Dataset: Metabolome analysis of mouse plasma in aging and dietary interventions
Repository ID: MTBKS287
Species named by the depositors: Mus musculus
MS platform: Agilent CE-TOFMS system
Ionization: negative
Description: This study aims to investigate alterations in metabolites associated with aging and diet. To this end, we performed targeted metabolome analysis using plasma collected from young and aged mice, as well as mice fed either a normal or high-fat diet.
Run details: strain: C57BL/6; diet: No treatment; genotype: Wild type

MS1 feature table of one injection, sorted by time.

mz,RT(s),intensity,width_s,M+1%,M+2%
96.969,1617,1.5e3,11,-,-
60.492,1618,4.3e3,7,-,-
61.363,1618,2.1e3,5,-,-
118.921,1618,1.9e3,5,-,-
61.628,1618,1.7e3,9,-,-
61.090,1618,3.3e3,7,-,-
682.022,1618,2.1e3,49,-,-
120.173,1619,8.3e3,9,-,-
58.758,1619,4.3e3,4,-,-
60.818,1620,2.9e3,5,-,-
61.172,1620,2.5e3,4,-,-
92.143,1620,7.3e3,7,-,-
60.840,1621,2.9e3,3,-,-
77.993,1621,2.8e3,7,-,-
137.048,1621,1.6e3,9,-,-
60.093,1622,1.1e4,51,-,-
118.933,1622,1.8e3,7,-,-
61.737,1622,1.5e3,6,-,-
123.994,1622,2.1e3,10,-,-
58.785,1624,4.2e3,5,-,-
118.223,1624,2.1e3,4,-,-
118.546,1624,2.0e3,5,-,-
59.846,1624,9.6e3,11,-,-
118.091,1624,2.1e3,5,-,-
118.856,1624,1.7e3,4,-,-
92.381,1625,2.0e3,5,-,-
59.979,1626,1.3e4,9,-,-
118.825,1626,1.7e3,5,-,-
121.811,1626,1.5e3,4,-,-
60.166,1626,7.4e3,54,-,-
121.458,1626,2.0e3,8,-,-
696.026,1626,1.5e3,11,-,-
58.910,1627,4.3e3,7,-,-
60.532,1627,4.1e3,5,-,-
120.434,1628,4.8e3,5,-,-
62.025,1628,2.5e3,10,-,-
61.240,1628,2.5e3,7,-,-
92.162,1628,7.7e3,12,-,-
121.387,1628,2.1e3,6,-,-
121.574,1628,1.8e3,5,-,-
92.470,1628,1.7e3,5,-,-
61.318,1629,2.2e3,7,-,-
123.999,1629,2.0e3,5,-,-
91.035,1630,1.7e3,10,-,-
118.863,1630,1.6e3,7,-,-
121.830,1630,1.6e3,7,-,-
59.983,1631,1.3e4,6,-,-
696.033,1631,1.5e3,8,-,-
118.129,1632,2.1e3,5,-,-
118.933,1632,2.0e3,4,-,-
61.582,1632,1.8e3,11,-,-
121.759,1632,1.6e3,6,-,-
96.969,1632,1.5e3,11,-,-
118.400,1633,2.0e3,4,-,-
118.091,1633,2.0e3,6,-,-
121.458,1633,2.0e3,10,-,-
61.564,1633,1.8e3,6,-,-
75.983,1633,1.6e3,10,-,-
120.811,1634,3.1e3,5,-,-
77.023,1634,2.2e3,14,-,-
194.989,1634,1.5e3,50,-,-
60.121,1635,9.4e3,7,-,-
120.173,1636,8.1e3,12,-,-
60.184,1636,7.5e3,3,-,-
58.625,1636,4.0e3,6,-,-
92.297,1636,2.6e3,7,-,-
61.445,1636,2.0e3,5,-,-
106.022,1636,1.6e3,11,-,-
77.993,1637,2.3e3,5,-,-
118.312,1638,2.2e3,7,-,-
118.806,1638,1.7e3,6,-,-
89.024,1638,1.6e3,11,-,-
58.874,1638,4.2e3,7,-,-
121.554,1638,1.8e3,3,-,-
60.401,1639,5.1e3,9,-,-
123.990,1639,1.6e3,3,-,-
58.896,1640,4.4e3,7,-,-
137.048,1640,1.4e3,28,-,-
77.997,1641,2.6e3,13,-,-
120.939,1641,2.5e3,5,-,-
61.418,1641,1.9e3,5,-,-
61.240,1642,2.3e3,5,-,-
75.980,1642,2.0e3,58,-,-
61.349,1642,2.2e3,4,-,-
682.020,1642,2.0e3,13,-,-
58.500,1643,2.6e3,10,-,-
61.372,1643,2.0e3,5,-,-
92.280,1644,2.9e3,8,-,-
58.678,1644,4.1e3,7,-,-
92.191,1644,3.7e3,13,-,-
58.563,1644,3.3e3,8,-,-
61.454,1644,1.9e3,5,-,-
121.573,1644,1.7e3,7,-,-
60.492,1645,4.3e3,9,-,-
121.182,1646,2.7e3,7,-,-
118.502,1646,1.9e3,5,-,-
91.035,1646,1.5e3,3,-,-
58.937,1647,4.9e3,5,-,-
58.834,1647,4.4e3,5,-,-
118.097,1647,2.1e3,5,-,-
92.147,1648,7.9e3,4,-,-
59.684,1648,1.4e4,5,-,-
60.627,1648,3.9e3,10,-,-
118.457,1648,2.2e3,8,-,-
59.797,1649,1.0e4,5,-,-
120.811,1649,2.9e3,5,-,-
118.927,1649,1.9e3,15,-,-
121.625,1649,1.8e3,5,-,-
122.047,1650,2.9e3,5,-,-
118.540,1650,2.0e3,5,-,-
118.667,1650,1.8e3,9,-,-
61.582,1650,1.7e3,5,-,-
61.109,1651,2.9e3,6,-,-
118.971,1651,1.9e3,5,-,-
92.132,1652,7.7e3,11,-,-
59.779,1652,1.1e4,7,-,-
92.314,1653,2.4e3,6,-,-
157.038,1654,4.3e3,11,-,-
92.191,1654,4.0e3,5,-,-
60.654,1654,3.5e3,6,-,-
61.454,1654,1.9e3,3,-,-
75.980,1654,1.9e3,5,-,-
118.591,1654,1.8e3,7,-,-
696.028,1654,1.6e3,20,-,-
77.996,1654,2.8e3,8,-,-
121.560,1654,1.9e3,6,-,-
60.582,1656,3.7e3,6,-,-
123.994,1656,1.9e3,6,-,-
60.121,1657,9.2e3,10,-,-
118.553,1658,2.2e3,5,-,-
118.110,1658,2.1e3,4,-,-
106.021,1658,1.8e3,25,-,-
121.933,1658,1.5e3,6,-,-
121.958,1658,1.4e3,5,-,-
137.044,1659,1.5e3,15,-,-
118.155,1660,2.2e3,14,-,-
119.650,1660,1.3e4,5,-,-
59.878,1660,8.9e3,4,-,-
58.915,1660,4.5e3,9,-,-
92.314,1661,2.4e3,5,-,-
121.715,1661,1.6e3,5,-,-
120.243,1662,7.7e3,5,-,-
62.028,1662,2.5e3,5,-,-
121.573,1662,1.9e3,8,-,-
59.779,1663,1.1e4,6,-,-
60.464,1664,4.7e3,8,-,-
60.275,1664,5.8e3,9,-,-
58.754,1664,4.6e3,7,-,-
60.936,1664,2.7e3,5,-,-
59.824,1665,9.8e3,7,-,-
61.454,1665,2.1e3,8,-,-
123.990,1665,1.8e3,7,-,-
61.582,1665,1.8e3,7,-,-
118.882,1665,1.8e3,11,-,-
59.833,1666,9.6e3,7,-,-
682.022,1666,2.1e3,18,-,-
60.365,1666,5.1e3,4,-,-
119.988,1667,6.8e3,7,-,-
60.302,1667,5.6e3,6,-,-
59.743,1668,1.2e4,7,-,-
59.860,1668,9.1e3,11,-,-
58.972,1668,4.6e3,13,-,-
121.779,1668,1.6e3,3,-,-
60.582,1669,3.9e3,7,-,-
92.291,1669,2.7e3,5,-,-
60.863,1670,2.8e3,4,-,-
58.652,1670,4.1e3,6,-,-
137.048,1670,1.6e3,6,-,-
118.571,1671,2.0e3,4,-,-
118.971,1671,1.9e3,7,-,-
60.184,1672,7.1e3,35,-,-
123.994,1672,1.8e3,8,-,-
121.843,1672,1.5e3,8,-,-
120.613,1674,3.8e3,5,-,-
118.432,1674,2.1e3,6,-,-
682.030,1674,2.0e3,5,-,-
119.688,1674,1.2e4,8,-,-
121.253,1674,2.4e3,5,-,-
118.268,1674,2.2e3,5,-,-
61.113,1675,3.0e3,6,-,-
118.337,1675,2.1e3,4,-,-
58.901,1676,4.2e3,7,-,-
118.148,1676,2.1e3,5,-,-
60.963,1676,2.7e3,8,-,-
61.382,1677,1.9e3,5,-,-
